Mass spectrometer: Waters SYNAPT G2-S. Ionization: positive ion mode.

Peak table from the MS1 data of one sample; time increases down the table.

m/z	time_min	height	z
133.065	4.23	2.5e3	-
140.068	4.23	2.0e3	-
523.254	4.23	1.7e3	1
126.091	4.23	5.9e2	-
156.042	4.23	4.6e2	-
457.203	4.31	2.4e3	-
363.216	4.31	1.8e3	-
191.940	4.31	5.6e2	-
563.246	4.31	4.9e2	-
469.169	4.31	4.4e2	-
221.116	4.36	1.7e3	-
283.116	4.36	1.1e3	-
321.168	4.36	6.4e2	-
265.122	4.42	2.6e3	-
327.168	4.42	1.9e3	-
413.141	4.42	1.6e3	-
237.110	4.42	1.3e3	-
201.127	4.50	3.2e3	-
165.128	4.50	3.1e3	-
205.123	4.50	3.0e3	-
145.102	4.50	3.0e3	-
143.086	4.50	2.8e3	-
128.062	4.50	2.6e3	-
132.081	4.50	2.5e3	-
226.144	4.50	2.1e3	-
109.101	4.50	1.7e3	-
235.096	4.50	1.7e3	-
151.112	4.50	1.3e3	-
145.064	4.50	1.3e3	-
157.101	4.50	1.2e3	-
155.086	4.50	1.2e3	-
217.087	4.50	1.2e3	-
171.117	4.50	1.1e3	-
237.149	4.50	1.1e3	-
115.039	4.50	9.9e2	-
281.137	4.50	9.8e2	-
169.102	4.50	9.5e2	-
109.065	4.50	8.6e2	-
339.178	4.50	8.1e2	-
185.132	4.50	6.1e2	-
195.138	4.56	2.9e3	-
294.170	4.56	2.3e3	-
445.111	4.56	2.3e3	-
469.203	4.56	2.2e3	-
301.163	4.56	2.2e3	-
177.128	4.56	1.9e3	-
303.196	4.56	1.4e3	-
217.123	4.56	1.1e3	-
415.145	4.56	1.0e3	-
219.100	4.56	7.5e2	-
215.107	4.56	4.7e2	-
189.164	4.56	4.7e2	-
137.060	4.64	2.7e3	-
285.184	4.64	1.4e3	-
233.154	4.64	9.7e2	-
235.133	4.70	2.5e3	-
387.161	4.70	1.3e3	-
112.956	4.70	8.4e2	-
214.918	4.70	3.6e2	-
205.122	4.78	2.5e3	-
163.112	4.78	2.4e3	-
147.081	4.78	1.9e3	-
201.127	4.78	1.8e3	-
432.125	4.78	1.5e3	-
453.103	4.78	1.0e3	-
393.138	4.78	8.7e2	-
281.174	4.84	6.0e2	-
192.949	4.84	5.8e2	-
356.243	4.89	2.9e3	-
229.086	4.89	2.3e3	-
163.075	4.89	1.6e3	-
117.935	4.89	8.8e2	-
209.941	4.89	7.3e2	-
207.112	4.89	5.3e2	-
317.119	4.89	5.1e2	-
237.932	4.89	4.4e2	-
179.917	4.89	4.1e2	-
218.928	4.97	1.2e3	-
486.233	4.97	1.2e3	-
223.907	4.97	8.3e2	-
191.937	4.97	6.9e2	-
250.901	4.97	6.0e2	-
537.229	5.03	2.8e3	-
165.091	5.03	2.7e3	-
125.987	5.03	1.6e3	-
138.091	5.03	1.0e3	-
181.074	5.03	1.0e3	-
371.204	5.03	7.0e2	-
278.101	5.03	6.5e2	-
172.071	5.03	6.1e2	-
151.076	5.11	3.1e3	-
191.106	5.11	2.7e3	-
327.167	5.11	2.2e3	-
168.102	5.11	2.1e3	-
149.096	5.11	2.1e3	-
233.075	5.11	2.0e3	-
131.086	5.11	1.6e3	-
121.102	5.11	1.5e3	-
199.021	5.11	1.5e3	-
120.081	5.11	1.4e3	-
